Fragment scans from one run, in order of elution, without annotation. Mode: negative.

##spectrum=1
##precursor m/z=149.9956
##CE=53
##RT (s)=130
mass	Height
149.996	999
127.748	759
110.504	707
57.318	662
91.972	643
55.842	625
94.704	604
56.706	577
50.164	525

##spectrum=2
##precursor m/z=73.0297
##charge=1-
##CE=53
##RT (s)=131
mass	Height
50.103	999
67.486	918

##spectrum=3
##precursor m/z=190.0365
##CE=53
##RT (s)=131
mass	Height
137.668	999
103.629	892
54.125	871
64.746	854
78.185	848
65.447	773
72.671	754
91.092	726
55.711	687

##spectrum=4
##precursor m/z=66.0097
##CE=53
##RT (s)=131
mass	Height
66.010	999
52.294	37
52.193	34
55.068	33

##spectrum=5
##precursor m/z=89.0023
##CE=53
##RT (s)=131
mass	Height
71.014	999
87.009	720

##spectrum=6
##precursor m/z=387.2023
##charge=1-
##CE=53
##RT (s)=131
mass	Height
387.201	999
91.974	961
75.009	550
175.896	508
84.965	452

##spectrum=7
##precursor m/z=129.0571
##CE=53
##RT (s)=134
mass	Height
129.057	999
111.404	838
68.975	766
62.965	747

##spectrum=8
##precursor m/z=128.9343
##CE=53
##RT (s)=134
mass	Height
103.930	999
79.548	890
67.091	826

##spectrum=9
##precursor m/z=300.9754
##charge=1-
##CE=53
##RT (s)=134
mass	Height
101.041	999
300.975	719
183.046	598
79.958	470
80.966	279
221.021	197
91.975	179
54.017	116

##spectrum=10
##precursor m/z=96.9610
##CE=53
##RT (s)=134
mass	Height
96.961	999
79.958	303
91.973	39
76.573	23

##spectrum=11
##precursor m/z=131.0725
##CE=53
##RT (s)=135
mass	Height
85.067	999
131.073	801
114.352	461

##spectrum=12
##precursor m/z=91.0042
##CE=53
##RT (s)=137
mass	Height
60.811	999
52.927	823

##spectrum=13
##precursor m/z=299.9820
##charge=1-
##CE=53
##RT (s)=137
mass	Height
102.044	999
299.982	786
184.049	765
101.041	505
79.958	437
80.965	274
220.025	163
88.073	122
259.970	121

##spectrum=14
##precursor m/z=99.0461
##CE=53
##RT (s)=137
mass	Height
91.975	999
57.976	675
55.907	615

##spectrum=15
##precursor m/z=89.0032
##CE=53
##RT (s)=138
mass	Height
71.014	999
87.009	524

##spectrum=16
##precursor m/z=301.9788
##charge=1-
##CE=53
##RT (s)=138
mass	Height
301.979	999
102.044	735
184.050	719
101.041	493
79.958	383
80.965	331
91.973	265
117.021	248
222.023	222
97.876	204
124.099	197
178.045	188

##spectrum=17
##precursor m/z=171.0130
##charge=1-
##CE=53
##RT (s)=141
mass	Height
79.958	999
171.013	668
91.975	209
107.052	156

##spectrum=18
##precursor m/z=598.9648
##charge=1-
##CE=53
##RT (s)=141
mass	Height
91.974	999
101.041	773
245.030	761
504.814	736
540.280	714
62.987	658
152.072	633

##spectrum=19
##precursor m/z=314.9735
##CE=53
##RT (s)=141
mass	Height
314.973	999
91.973	682
199.041	434
68.998	380
171.047	341
79.958	282
101.041	261
181.080	218

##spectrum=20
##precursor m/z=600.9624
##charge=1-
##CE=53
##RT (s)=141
mass	Height
91.975	999
513.870	405
575.096	368
339.080	335
86.935	331
254.154	311
292.170	288

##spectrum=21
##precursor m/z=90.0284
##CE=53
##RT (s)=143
mass	Height
90.029	999
72.017	30
62.677	19
78.636	19

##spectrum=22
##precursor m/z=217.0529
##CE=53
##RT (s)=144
mass	Height
119.052	999
115.022	322
137.062	149
187.043	118
217.052	115
79.958	64
93.036	55
71.014	45

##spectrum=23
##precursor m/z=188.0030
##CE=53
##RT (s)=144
mass	Height
108.047	999
79.958	958
107.039	232
188.003	210
116.052	37

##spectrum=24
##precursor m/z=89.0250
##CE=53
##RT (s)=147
mass	Height
89.025	999
71.014	32
87.009	18

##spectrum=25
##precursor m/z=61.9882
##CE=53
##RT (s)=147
mass	Height
61.988	999

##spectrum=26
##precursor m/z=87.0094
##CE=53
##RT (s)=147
mass	Height
87.009	999
65.106	196
84.180	196
67.601	167
55.399	155

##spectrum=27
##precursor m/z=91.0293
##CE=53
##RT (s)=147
mass	Height
91.029	999
89.512	115
85.796	110
60.113	110
73.923	102
63.806	102
76.823	101
60.494	100
66.985	95
55.742	84

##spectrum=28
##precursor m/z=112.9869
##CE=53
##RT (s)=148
mass	Height
68.996	999
66.979	179
64.986	164
74.429	160

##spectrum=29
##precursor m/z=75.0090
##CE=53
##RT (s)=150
mass	Height
75.009	999
60.699	93

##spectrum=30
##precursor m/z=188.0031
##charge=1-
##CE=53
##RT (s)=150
mass	Height
109.050	999
79.958	952
108.042	205
115.922	95
91.972	61
140.005	61
80.957	61

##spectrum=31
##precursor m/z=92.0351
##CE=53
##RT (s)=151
mass	Height
92.035	999
82.332	255
76.086	208
60.619	198
66.373	196

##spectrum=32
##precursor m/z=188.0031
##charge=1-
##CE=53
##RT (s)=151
mass	Height
108.047	999
81.954	764
107.039	126
81.962	98
157.132	87
79.958	85
88.877	64

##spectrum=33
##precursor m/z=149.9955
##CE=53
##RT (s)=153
mass	Height
149.996	999
106.006	766
90.864	621
134.983	613

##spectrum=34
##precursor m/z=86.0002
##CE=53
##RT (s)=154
mass	Height
86.000	999
78.424	174
58.271	168
60.568	164
56.675	155
64.594	151

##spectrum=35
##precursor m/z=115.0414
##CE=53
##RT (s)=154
mass	Height
91.973	999
81.071	380
91.978	376
98.055	365
66.923	337
69.996	291

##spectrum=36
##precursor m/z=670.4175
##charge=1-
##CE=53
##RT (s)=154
mass	Height
61.988	999
91.976	346
607.423	243
431.388	178
657.284	113
604.245	110
287.139	107
211.975	101

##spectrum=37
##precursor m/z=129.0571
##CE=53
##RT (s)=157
mass	Height
84.944	999
129.057	849
91.974	619
94.657	609
104.441	609
98.392	574
95.543	555
96.166	531
73.248	463

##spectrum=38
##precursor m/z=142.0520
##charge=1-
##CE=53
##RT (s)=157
mass	Height
142.052	999
91.974	254
140.142	209
121.881	180
114.844	180
123.072	179
84.009	179
55.917	177
82.112	167

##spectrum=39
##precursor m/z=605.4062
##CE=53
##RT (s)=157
mass	Height
605.408	999
429.375	264
71.014	223
59.014	148
85.030	145

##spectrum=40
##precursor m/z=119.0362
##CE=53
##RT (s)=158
mass	Height
119.036	999
72.993	451
75.009	350
91.974	291
70.924	184

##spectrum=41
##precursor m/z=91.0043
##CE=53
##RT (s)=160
mass	Height
80.407	999
67.435	917
50.250	791

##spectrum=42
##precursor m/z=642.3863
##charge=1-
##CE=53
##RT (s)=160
mass	Height
61.988	999
579.391	283
403.362	214
91.973	82
71.014	63
59.014	49
54.053	32

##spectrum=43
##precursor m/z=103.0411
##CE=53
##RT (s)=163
mass	Height
59.014	999
103.041	912
57.034	707

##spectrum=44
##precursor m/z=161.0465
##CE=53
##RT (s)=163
mass	Height
91.972	999
87.009	924
99.046	534
57.034	479
91.977	455
81.007	375
51.067	327

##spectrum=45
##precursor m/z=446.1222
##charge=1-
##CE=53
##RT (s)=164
mass	Height
91.977	999
91.971	661
265.665	438
446.121	395
79.185	378
96.200	370
58.269	328
76.699	311
54.256	284

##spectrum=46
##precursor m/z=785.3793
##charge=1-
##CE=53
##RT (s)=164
mass	Height
204.982	999
125.026	951
91.975	847
79.958	807
80.966	335
72.094	232

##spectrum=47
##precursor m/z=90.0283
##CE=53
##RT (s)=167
mass	Height
90.028	999
66.623	28
72.017	24
59.513	23
53.280	21

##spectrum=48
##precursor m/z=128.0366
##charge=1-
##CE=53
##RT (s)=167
mass	Height
128.037	999
91.977	30
82.030	29
94.019	21

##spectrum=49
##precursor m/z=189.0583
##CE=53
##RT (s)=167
mass	Height
189.058	999
115.022	436
117.038	398
71.014	317
129.021	180
183.805	117
151.063	112

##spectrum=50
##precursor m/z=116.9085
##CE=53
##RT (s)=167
mass	Height
73.030	999
99.927	569
53.084	81

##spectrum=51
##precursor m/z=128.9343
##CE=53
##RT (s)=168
mass	Height
84.944	999
72.879	436

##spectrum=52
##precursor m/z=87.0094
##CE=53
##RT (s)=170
mass	Height
87.009	999
72.449	84
67.343	83
51.282	83
60.022	81
57.120	77

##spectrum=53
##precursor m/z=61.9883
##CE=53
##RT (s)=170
mass	Height
61.988	999

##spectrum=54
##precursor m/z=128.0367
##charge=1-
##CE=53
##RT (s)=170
mass	Height
91.977	999
84.943	804
78.092	678
121.107	610

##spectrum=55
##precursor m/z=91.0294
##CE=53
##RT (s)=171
mass	Height
91.029	999
62.260	170
51.690	163

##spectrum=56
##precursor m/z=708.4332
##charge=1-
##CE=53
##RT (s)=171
mass	Height
579.390	999
403.359	981
91.977	790
565.249	548
254.188	506
135.878	482

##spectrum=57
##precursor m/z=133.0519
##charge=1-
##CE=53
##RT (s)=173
mass	Height
133.052	999
71.014	284
72.993	197
87.045	171
75.009	146
57.034	106

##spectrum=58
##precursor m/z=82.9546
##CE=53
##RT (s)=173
mass	Height
82.955	999
66.959	138
50.964	8

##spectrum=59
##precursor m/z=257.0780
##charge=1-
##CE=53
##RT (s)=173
mass	Height
92.822	999
63.237	959
67.551	948
52.568	919
57.402	880
50.002	871
51.696	798

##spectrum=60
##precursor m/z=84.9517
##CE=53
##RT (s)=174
mass	Height
84.952	999
68.956	140
78.083	7
73.925	7

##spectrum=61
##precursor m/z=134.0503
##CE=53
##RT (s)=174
mass	Height
134.050	999
91.977	151
58.006	63

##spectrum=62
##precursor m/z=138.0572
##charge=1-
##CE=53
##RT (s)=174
mass	Height
138.057	999
108.047	346
91.974	153
76.043	103

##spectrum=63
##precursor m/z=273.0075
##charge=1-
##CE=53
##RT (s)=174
mass	Height
193.051	999
134.039	996
178.028	691
133.031	583
149.062	353
180.033	185
195.056	154
137.026	152
91.975	128
81.954	113
239.985	90
175.180	83
136.045	82
52.895	77
82.059	72
62.006	71
57.904	67

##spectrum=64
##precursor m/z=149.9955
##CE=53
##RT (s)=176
mass	Height
91.976	999
149.996	730
100.121	374
68.051	366
109.048	360
106.005	344

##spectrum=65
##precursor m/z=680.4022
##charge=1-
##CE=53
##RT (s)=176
mass	Height
551.361	999
663.386	598
59.014	589
223.985	559
535.373	558
152.850	533
223.031	509

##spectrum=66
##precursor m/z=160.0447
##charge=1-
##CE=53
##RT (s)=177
mass	Height
160.042	999
92.051	50
116.052	43
118.032	35
58.030	33
72.998	21

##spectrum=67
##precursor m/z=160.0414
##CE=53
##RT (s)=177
mass	Height
160.042	999
118.032	47
116.052	36
92.051	28
88.051	26
129.969	25
62.008	24
58.030	23
103.114	20

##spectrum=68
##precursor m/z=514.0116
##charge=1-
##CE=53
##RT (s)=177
mass	Height
193.052	999
160.042	742
134.039	669
273.008	405
133.030	237
91.975	220
178.028	183
142.940	174
119.147	158
88.913	147

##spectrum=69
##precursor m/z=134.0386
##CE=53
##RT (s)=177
mass	Height
134.039	999
69.419	386
124.572	376
84.981	366
91.363	326
71.765	314

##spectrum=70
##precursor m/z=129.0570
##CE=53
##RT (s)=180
mass	Height
84.944	999
83.034	879
57.978	692

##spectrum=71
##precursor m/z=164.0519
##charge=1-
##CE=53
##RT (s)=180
mass	Height
91.975	999
99.910	717
66.010	704
75.070	693
50.024	613
57.915	554

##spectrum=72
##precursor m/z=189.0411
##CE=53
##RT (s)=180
mass	Height
129.021	999
115.922	405
99.010	380
174.017	330
71.014	320
109.055	284

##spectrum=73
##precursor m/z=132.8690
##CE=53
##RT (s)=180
mass	Height
132.869	999
72.993	149
91.975	133
87.010	125
75.009	118
109.041	116
109.962	107
80.038	95
74.030	93

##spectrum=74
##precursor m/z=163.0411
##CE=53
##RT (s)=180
mass	Height
119.052	999
93.035	140
163.042	113
79.114	60
52.071	59

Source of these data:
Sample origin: Rattus norvegicus
Mass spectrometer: Thermo Q Exactive Orbitrap
Sample: health: chronic social isolation (depression model); time: 3 weeks treatment; treatment: vehicle (saline); material: serum; chromatography: HILIC; SeQuant ZIC-HILIC (150 x 2.1mm,5um); group: Chronic social isolation
Study: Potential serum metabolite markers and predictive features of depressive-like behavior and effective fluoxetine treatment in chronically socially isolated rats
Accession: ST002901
